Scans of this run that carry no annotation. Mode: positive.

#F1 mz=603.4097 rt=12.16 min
87.0401;356 | 89.0616;271 | 133.0796;652 | 177.1127;999 | 178.1143;262 |
221.1393;440 | 233.1876;863 | 235.1952;432 | 261.2230;279 | 277.2224;491 |
321.1484;271 | 341.2105;296 | 491.2758;398 | 560.3875;262 | 596.8915;372 |
600.3533;559 | 601.0615;271 | 603.4136;576

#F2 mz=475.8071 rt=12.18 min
89.0551;836 | 124.0820;251 | 133.0847;999 | 177.1139;302 | 210.1181;572 |
233.1943;226 | 254.1550;245 | 260.1717;251 | 277.2142;270 | 282.1867;214 |
400.2464;320 | 411.2316;258 | 459.2689;635 | 464.8174;245 | 467.2927;308 |
467.8074;239 | 468.2760;308 | 475.8079;465

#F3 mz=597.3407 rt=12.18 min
87.0416;40 | 115.1094;38 | 117.0677;36 | 121.0591;38 | 195.9654;35 |
215.9996;43 | 221.1401;40 | 243.1604;33 | 333.1435;51 | 345.2217;35 |
347.2699;35 | 361.1292;35 | 389.2293;33 | 537.3491;48 | 543.8024;56 |
590.8970;40 | 595.3480;289 | 597.3412;999

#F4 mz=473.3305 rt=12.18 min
89.0552;530 | 113.1339;279 | 121.0628;327 | 133.0867;477 | 147.0792;310 |
149.0980;305 | 177.1111;433 | 221.1412;234 | 233.1895;243 | 277.2163;455 |
359.2109;999 | 360.2210;252 | 408.7468;310 | 411.2302;300 | 464.8194;385 |
467.2887;628 | 471.3315;769 | 473.3290;331

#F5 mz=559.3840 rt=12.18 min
89.0554;647 | 133.0828;556 | 147.0752;136 | 165.0883;188 | 177.1120;228 |
184.8872;144 | 209.1194;148 | 221.1426;200 | 233.1909;228 | 277.2127;304 |
295.6987;192 | 303.2220;176 | 321.2462;284 | 447.2517;192 | 448.2622;248 |
496.7905;156 | 553.3632;156 | 559.3884;999

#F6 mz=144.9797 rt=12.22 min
121.9633;999 | 123.9667;77 | 131.9580;211 | 144.9803;429

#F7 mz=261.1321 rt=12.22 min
80.9428;99 | 136.0325;79 | 235.8856;67 | 261.1318;999

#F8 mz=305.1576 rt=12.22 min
136.1154;66 | 162.9055;50 | 181.9098;56 | 183.1135;58 | 184.8849;72 |
186.9426;50 | 231.0720;69 | 303.1451;119 | 305.1591;999

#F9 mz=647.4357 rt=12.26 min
87.0390;300 | 89.0562;716 | 133.0776;450 | 134.0879;266 | 147.0574;275 |
147.0765;375 | 177.1049;666 | 233.1879;724 | 234.1932;491 | 276.1515;266 |
277.2139;999 | 278.2219;266 | 296.2003;258 | 321.2459;433 | 323.7563;291 |
644.3779;591 | 645.3777;300 | 647.4429;766

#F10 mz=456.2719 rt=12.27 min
87.0392;49 | 121.0686;66 | 133.0820;62 | 144.0773;77 | 148.9249;51 |
164.1044;47 | 165.0872;83 | 166.0860;101 | 243.1181;49 | 275.8813;58 |
276.1565;49 | 301.0873;58 | 305.1696;62 | 329.1651;66 | 389.2374;54 |
420.8463;56 | 445.7807;60 | 456.2693;999

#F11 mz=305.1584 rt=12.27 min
91.0517;61 | 113.0594;35 | 163.9060;45 | 173.1337;64 | 186.1027;57 |
212.2303;50 | 231.0790;47 | 262.0407;45 | 263.0202;31 | 267.0283;57 |
280.9792;47 | 303.1459;54 | 305.1570;999

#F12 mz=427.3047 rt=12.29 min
89.0574;203 | 91.0506;108 | 121.0633;269 | 154.9686;104 | 165.0881;240 |
209.1096;127 | 210.1169;113 | 246.9672;132 | 271.1473;108 | 277.2057;127 |
284.8151;113 | 291.0734;122 | 299.1430;113 | 315.1832;999 | 316.1884;155 |
425.1313;122 | 425.3551;137 | 427.3098;221

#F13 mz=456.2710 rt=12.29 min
113.1295;58 | 133.0844;99 | 135.0791;58 | 149.1324;58 | 166.0916;62 |
232.1291;117 | 277.2129;60 | 283.1770;56 | 367.1936;62 | 389.2097;132 |
407.2035;74 | 419.2358;95 | 445.2753;107 | 445.7629;89 | 451.2217;66 |
453.1595;56 | 454.2954;86 | 456.2731;999

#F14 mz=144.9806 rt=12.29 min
121.9624;999 | 131.9595;193 | 133.9758;40 | 144.9794;245

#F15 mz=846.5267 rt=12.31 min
99.0774;28 | 162.0962;27 | 179.1190;26 | 233.1968;33 | 278.2176;25 |
384.2271;31 | 405.2566;27 | 595.3250;26 | 639.3781;24 | 713.4707;69 |
714.4404;31 | 757.4665;27 | 825.5434;62 | 842.5613;101 | 843.4974;44 |
843.5637;73 | 844.5978;39 | 846.5266;999

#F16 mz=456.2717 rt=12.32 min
87.0393;74 | 121.0609;152 | 133.0811;79 | 144.0544;68 | 144.0764;118 |
218.1764;74 | 221.9108;60 | 232.1272;95 | 233.1916;121 | 271.1520;74 |
277.2184;113 | 372.2281;60 | 389.2069;181 | 390.2148;134 | 437.2588;92 |
445.2821;68 | 453.8091;60 | 456.2715;999

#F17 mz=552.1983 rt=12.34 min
207.0346;119 | 223.0635;683 | 225.0439;568 | 227.0432;186 | 239.0941;201 |
268.9800;111 | 281.0530;157 | 285.0122;388 | 297.0818;321 | 299.0628;664 |
300.0613;244 | 355.0735;480 | 356.0704;225 | 357.0676;119 | 371.1026;999 |
372.1014;401 | 373.1023;159 | 445.1212;186

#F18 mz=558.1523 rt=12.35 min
89.0563;127 | 121.0639;136 | 133.0826;150 | 177.1106;101 | 223.0594;228 |
224.0631;90 | 225.0547;136 | 226.0461;96 | 227.0436;90 | 233.1911;164 |
277.2180;166 | 287.0072;132 | 301.0618;93 | 302.0604;167 | 357.0684;85 |
358.0726;96 | 447.2522;87 | 558.1563;999

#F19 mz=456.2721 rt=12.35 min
89.0557;193 | 133.1038;77 | 175.0956;74 | 177.1127;116 | 188.1057;94 |
200.0984;105 | 245.1529;80 | 254.1453;102 | 256.1628;113 | 266.1591;83 |
295.1701;77 | 389.2109;176 | 389.6932;91 | 391.2034;91 | 445.7763;124 |
453.2333;113 | 454.2978;99 | 456.2703;999

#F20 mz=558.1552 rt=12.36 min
89.0554;98 | 133.0836;264 | 225.0379;95 | 225.0620;119 | 227.0523;143 |
233.1877;186 | 240.0966;98 | 288.0141;90 | 299.0772;100 | 321.2464;105 |
361.0222;95 | 373.1078;183 | 374.0975;146 | 447.2628;145 | 515.3551;107 |
552.8628;95 | 555.3130;146 | 558.1568;999

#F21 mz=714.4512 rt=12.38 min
127.0352;15 | 171.0621;21 | 199.0937;16 | 216.0978;17 | 243.1157;17 |
271.1511;29 | 287.1466;33 | 375.2036;21 | 435.2253;24 | 463.2509;20 |
479.2568;16 | 641.3577;20 | 710.4929;20 | 711.5023;27 | 714.4526;999

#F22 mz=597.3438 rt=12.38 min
223.0625;222 | 225.0418;374 | 226.0459;73 | 266.9982;77 | 281.0518;128 |
283.0577;80 | 285.0089;98 | 297.0875;206 | 298.0860;66 | 299.0637;711 |
300.0644;138 | 301.0571;187 | 302.0615;59 | 355.0742;409 | 356.0718;127 |
371.1096;79 | 595.3495;188 | 597.3416;999

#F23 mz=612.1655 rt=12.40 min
223.0637;646 | 224.0654;125 | 225.0438;537 | 226.0456;221 | 227.0199;116 |
266.9994;160 | 281.0534;154 | 285.0143;145 | 297.0843;442 | 298.0827;175 |
299.0631;999 | 300.0660;141 | 301.0629;210 | 355.0703;638 | 356.0718;179 |
371.0986;148 | 609.3663;140 | 612.1693;156

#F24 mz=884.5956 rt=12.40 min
89.0579;86 | 121.0632;50 | 133.0850;39 | 165.0862;43 | 173.1094;25 |
233.1923;189 | 234.1952;27 | 277.2212;75 | 311.2970;28 | 419.2276;27 |
435.2253;25 | 522.3135;28 | 713.4426;119 | 714.4507;136 | 736.8739;28 |
867.5671;98 | 868.5853;54 | 884.5953;999

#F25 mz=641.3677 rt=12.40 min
121.0637;26 | 143.0694;20 | 143.0805;20 | 185.0425;20 | 216.0008;23 |
219.1211;26 | 251.1830;22 | 271.1585;35 | 284.7985;20 | 311.1426;20 |
346.8077;23 | 351.2558;20 | 405.1584;28 | 419.2504;24 | 546.6320;32 |
553.3226;26 | 639.3796;245 | 641.3687;999

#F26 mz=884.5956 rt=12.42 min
89.0555;85 | 121.0670;52 | 132.0562;29 | 133.0852;72 | 147.0791;67 |
177.1107;41 | 233.1941;76 | 234.1920;29 | 255.1574;41 | 278.2180;52 |
639.3555;48 | 713.4493;254 | 714.4421;164 | 715.4484;60 | 758.4893;32 |
867.5800;59 | 868.5693;49 | 884.5956;999

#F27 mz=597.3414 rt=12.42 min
121.0621;41 | 168.0244;40 | 209.0061;61 | 223.0623;81 | 225.0456;157 |
226.0466;61 | 265.0193;38 | 268.0040;42 | 281.0529;59 | 297.0853;72 |
299.0642;220 | 300.0606;102 | 301.0652;41 | 355.0733;139 | 356.0714;107 |
578.3262;42 | 595.3486;187 | 597.3409;999

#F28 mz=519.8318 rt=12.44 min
89.0560;999 | 121.0618;690 | 133.0844;721 | 177.1102;278 | 190.9000;341 |
233.1920;563 | 276.1535;333 | 284.1836;380 | 304.1870;484 | 348.1492;301 |
370.2369;412 | 441.8705;285 | 503.3010;500 | 508.8383;729 | 511.8165;349 |
517.3679;848 | 518.2587;309 | 519.8325;444

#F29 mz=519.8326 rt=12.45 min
90.0591;274 | 133.0853;999 | 175.0988;370 | 177.1136;427 | 190.9014;290 |
199.1257;266 | 232.1316;427 | 277.2153;999 | 283.1842;354 | 321.2393;459 |
444.2926;338 | 452.7824;258 | 503.3070;588 | 508.8295;733 | 511.3216;354 |
516.3749;282 | 517.3564;500 | 519.8339;548

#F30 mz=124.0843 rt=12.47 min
102.9569;108 | 124.0840;999

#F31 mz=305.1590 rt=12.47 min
80.9421;27 | 97.0107;40 | 113.0574;25 | 170.0308;40 | 176.9659;21 |
180.9292;42 | 186.9561;46 | 207.0059;35 | 221.0518;32 | 236.1356;20 |
236.8943;34 | 262.8460;40 | 302.9757;35 | 303.1400;67 | 305.1619;999

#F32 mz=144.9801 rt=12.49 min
121.9629;999 | 131.9574;102 | 144.9812;167

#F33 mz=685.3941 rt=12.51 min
117.0896;16 | 133.0859;26 | 184.9000;21 | 203.1426;20 | 284.8144;20 |
310.3413;17 | 313.1588;20 | 321.2462;42 | 342.8298;25 | 356.8235;20 |
507.3726;17 | 525.3024;30 | 643.4139;17 | 667.3887;29 | 682.4494;29 |
683.3194;23 | 683.3977;225 | 685.3945;999

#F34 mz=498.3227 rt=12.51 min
89.0552;95 | 165.0925;41 | 188.1027;65 | 233.1878;94 | 277.2143;81 |
332.1907;45 | 430.7562;49 | 433.2414;50 | 487.3323;110 | 487.8287;44 |
489.3061;66 | 490.3100;50 | 494.3234;51 | 495.3218;999 | 496.3274;340 |
498.3231;70

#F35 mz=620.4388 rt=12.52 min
89.0559;46 | 121.0619;16 | 133.0835;58 | 165.0885;27 | 177.1121;46 |
221.1377;12 | 233.1905;75 | 277.2177;77 | 278.2221;15 | 321.2409;14 |
491.2900;33 | 603.4120;293 | 604.4142;102 | 605.4187;25 | 620.4396;999

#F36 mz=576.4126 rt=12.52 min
89.0558;117 | 121.0613;58 | 133.0839;153 | 147.0780;39 | 149.0955;28 |
165.0903;54 | 177.1130;55 | 209.1173;28 | 221.1364;20 | 233.1907;184 |
234.1944;36 | 277.2178;175 | 278.2208;28 | 447.2601;68 | 559.3870;427 |
560.3903;135 | 561.3905;25 | 576.4130;999

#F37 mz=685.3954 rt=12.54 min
125.0638;29 | 127.0329;18 | 204.1520;39 | 206.1047;20 | 215.9983;18 |
284.8197;21 | 285.8136;21 | 287.1551;22 | 426.4297;21 | 444.3237;20 |
555.2854;20 | 566.3340;19 | 625.3942;55 | 652.2991;19 | 671.4329;22 |
675.0664;20 | 683.4011;151 | 685.3995;999

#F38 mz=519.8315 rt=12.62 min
89.0565;791 | 133.0836;999 | 147.0777;591 | 162.9108;452 | 165.0882;452 |
188.1016;330 | 190.9059;513 | 233.1892;556 | 254.1427;348 | 278.2191;339 |
282.1831;408 | 326.2165;356 | 452.7719;478 | 453.2826;417 | 511.8199;964 |
512.2937;556 | 516.7856;582 | 517.3538;408

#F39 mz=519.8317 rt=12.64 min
89.0548;319 | 133.0845;770 | 175.0977;416 | 177.1102;673 | 212.1718;291 |
233.1909;631 | 309.2018;291 | 419.2358;298 | 451.2320;347 | 452.7691;375 |
455.2573;284 | 503.3137;368 | 508.8445;666 | 509.3443;999 | 511.3199;583 |
516.3499;333 | 517.3636;479 | 519.8322;472

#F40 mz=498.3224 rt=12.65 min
80.9439;67 | 232.1348;41 | 254.1397;55 | 262.0990;50 | 284.8128;49 |
304.7055;48 | 430.7715;43 | 495.3210;999 | 496.3221;185 | 498.3244;65

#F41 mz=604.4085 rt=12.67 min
113.1289;81 | 121.0596;89 | 133.0848;137 | 147.0805;114 | 165.0920;117 |
167.1110;107 | 177.1076;135 | 225.0423;180 | 233.1879;186 | 263.1525;89 |
277.2176;221 | 300.1115;89 | 321.2386;150 | 371.1005;119 | 437.2443;92 |
491.2816;127 | 601.3773;92 | 604.4094;999

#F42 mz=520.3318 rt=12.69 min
80.0502;367 | 89.0539;367 | 133.0837;843 | 134.0896;486 | 165.0897;467 |
177.1012;623 | 195.1279;477 | 210.1144;486 | 225.0360;394 | 315.2203;394 |
433.7478;367 | 455.2540;632 | 503.3087;926 | 508.8382;431 | 511.3223;412 |
511.8168;532 | 512.3245;403 | 520.3256;999

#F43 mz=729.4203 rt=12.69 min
147.0738;29 | 157.8796;40 | 184.8879;31 | 241.2186;27 | 259.1162;31 |
259.2101;26 | 285.0127;35 | 301.0643;36 | 353.2207;29 | 434.2660;41 |
581.8958;34 | 669.4069;55 | 670.4149;36 | 670.4726;40 | 727.2738;38 |
727.3764;42 | 727.4192;159 | 729.4188;999

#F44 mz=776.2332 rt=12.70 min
167.0551;247 | 223.0633;523 | 225.0424;624 | 266.9983;175 | 285.0104;495 |
297.0833;272 | 299.0610;825 | 300.0635;207 | 355.0706;906 | 356.0720;218 |
359.0291;410 | 371.1029;999 | 372.1048;349 | 373.0971;264 | 429.0914;188 |
445.1203;502 | 446.1273;181 | 773.4453;199

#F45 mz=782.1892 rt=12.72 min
223.0667;329 | 225.0481;226 | 227.0396;203 | 277.2181;149 | 285.0133;166 |
287.0028;187 | 299.0663;234 | 300.0602;150 | 301.0554;226 | 355.0779;260 |
357.0695;317 | 371.0994;381 | 372.1025;223 | 373.0973;518 | 447.1127;155 |
713.4433;201 | 780.5270;187 | 782.1917;999

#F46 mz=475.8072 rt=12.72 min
89.0578;850 | 133.0838;800 | 166.0845;502 | 175.0895;602 | 177.1122;366 |
188.1060;310 | 210.1164;608 | 243.1531;285 | 277.2155;323 | 326.2141;348 |
411.7294;478 | 411.9717;261 | 459.2814;862 | 464.8101;465 | 467.2947;999 |
467.3285;316 | 467.8043;329 | 473.3336;465

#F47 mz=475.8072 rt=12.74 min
121.0595;391 | 133.0827;851 | 155.9674;304 | 165.0875;678 | 188.1039;287 |
210.1193;321 | 221.1394;443 | 226.1222;287 | 232.1296;400 | 233.1936;999 |
324.7208;330 | 407.2012;295 | 411.2347;643 | 459.2836;981 | 464.8195;408 |
467.3038;513 | 473.8983;321 | 474.3039;321

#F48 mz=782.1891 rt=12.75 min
89.0560;299 | 133.0855;295 | 223.0597;209 | 227.0374;233 | 233.1878;242 |
277.2164;311 | 299.0671;287 | 301.0583;291 | 355.0701;254 | 357.0716;328 |
374.1073;229 | 429.0917;237 | 447.1244;205 | 581.3627;254 | 713.4456;565 |
714.4464;274 | 780.5052;287 | 782.1926;999

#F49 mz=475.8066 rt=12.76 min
89.0550;492 | 113.1181;175 | 121.0659;346 | 133.0844;999 | 177.1137;419 |
209.1214;195 | 210.1195;385 | 232.1237;205 | 276.1583;200 | 277.2126;210 |
279.1582;190 | 331.1695;224 | 411.2339;341 | 411.7432;283 | 459.2849;887 |
467.2916;390 | 467.7979;219 | 475.8094;229

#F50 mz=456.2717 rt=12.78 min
89.0562;212 | 113.1264;87 | 144.0762;93 | 166.0939;112 | 188.1045;171 |
228.1206;93 | 232.1792;90 | 254.1480;118 | 277.2105;277 | 277.2378;93 |
320.1605;103 | 389.2156;90 | 389.7294;109 | 390.2060;106 | 445.7852;131 |
453.2040;93 | 454.2457;100 | 456.2762;999

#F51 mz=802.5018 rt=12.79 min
89.0560;42 | 133.0841;26 | 155.0651;27 | 188.0658;36 | 199.0910;47 |
235.2042;24 | 271.1552;22 | 278.2196;26 | 287.1469;41 | 331.1759;24 |
375.2013;22 | 567.2943;32 | 669.3930;22 | 669.4335;26 | 730.4050;31 |
798.5493;154 | 799.5438;70 | 802.5025;999

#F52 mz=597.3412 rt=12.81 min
121.0604;26 | 173.0762;20 | 177.1103;25 | 200.8705;17 | 208.9150;17 |
226.9568;22 | 243.1271;22 | 310.3166;48 | 311.3314;20 | 312.3376;21 |
317.1199;19 | 419.1959;19 | 487.4175;18 | 515.3649;26 | 566.8377;18 |
593.5804;21 | 595.3488;329 | 597.3397;999

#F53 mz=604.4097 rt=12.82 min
89.0538;238 | 121.0592;113 | 133.0831;134 | 177.1104;120 | 179.1501;90 |
189.0777;102 | 221.1368;148 | 225.0373;153 | 233.1906;442 | 278.2094;118 |
292.0948;95 | 299.0593;199 | 321.2386;106 | 491.2876;130 | 559.3893;92 |
573.1412;116 | 589.1831;106 | 604.4061;999

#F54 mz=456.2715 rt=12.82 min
89.0538;117 | 113.1287;121 | 133.0877;113 | 182.0869;59 | 196.8655;65 |
210.1279;91 | 222.8944;65 | 277.2143;54 | 304.2001;54 | 304.6988;65 |
389.7225;76 | 437.2408;54 | 443.2755;65 | 445.2907;67 | 451.2562;113 |
453.3042;72 | 453.8024;54 | 456.2702;999

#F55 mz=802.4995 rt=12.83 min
171.0596;26 | 199.0911;23 | 234.1997;20 | 243.1240;18 | 262.1051;19 |
347.1619;26 | 375.2002;37 | 391.2028;18 | 435.2204;28 | 464.2473;28 |
479.2455;31 | 523.2731;26 | 669.4158;35 | 671.4172;19 | 729.3956;24 |
798.5529;76 | 799.5308;38 | 802.5009;999

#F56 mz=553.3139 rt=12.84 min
87.0426;58 | 127.0328;75 | 206.1133;47 | 219.1132;52 | 235.0307;49 |
260.1136;47 | 322.8386;71 | 347.8979;58 | 384.7313;52 | 441.1828;47 |
523.2187;52 | 550.6268;286 | 551.1943;95 | 551.3221;561 | 551.3783;54 |
551.5103;58 | 551.6363;88 | 553.3129;999

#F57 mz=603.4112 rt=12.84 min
89.0533;246 | 121.0645;281 | 133.0834;366 | 175.0938;429 | 191.0074;274 |
211.1321;324 | 225.0436;936 | 233.1878;999 | 277.2151;668 | 286.0203;281 |
299.0621;443 | 322.2470;295 | 355.0693;514 | 371.0944;345 | 396.9880;246 |
537.3423;366 | 589.1828;260 | 603.4140;647

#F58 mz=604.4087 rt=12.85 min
89.0544;166 | 91.0712;122 | 121.0630;234 | 133.0833;323 | 166.0889;125 |
177.1085;138 | 221.1385;138 | 225.0436;269 | 227.0218;141 | 233.1897;320 |
277.0760;147 | 277.2108;247 | 359.0288;195 | 371.1029;128 | 403.2503;141 |
491.2865;205 | 537.3403;346 | 604.4022;999

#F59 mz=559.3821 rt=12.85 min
89.0531;200 | 133.0845;999 | 147.0754;136 | 177.1310;139 | 184.8866;128 |
221.1416;146 | 233.1895;321 | 268.1747;139 | 276.1612;150 | 277.2148;446 |
315.1642;150 | 316.1830;132 | 359.2065;171 | 447.2603;239 | 545.3610;128 |
552.8572;153 | 556.3109;257 | 559.3867;742

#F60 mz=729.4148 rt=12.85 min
109.0988;32 | 149.1346;36 | 165.0882;30 | 243.1241;32 | 322.9595;29 |
363.1677;26 | 535.9568;32 | 559.4075;30 | 567.3471;39 | 623.3972;42 |
670.4174;50 | 671.4230;26 | 713.4504;30 | 725.8301;54 | 727.2225;30 |
727.3695;50 | 727.4305;275 | 729.4197;999

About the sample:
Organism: Citrus sinensis
MS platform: maXis 4G
Extract: ethanol (100%)
Material: leaf
Study: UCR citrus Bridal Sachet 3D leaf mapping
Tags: citrus, orange, HLB, greening, leaf
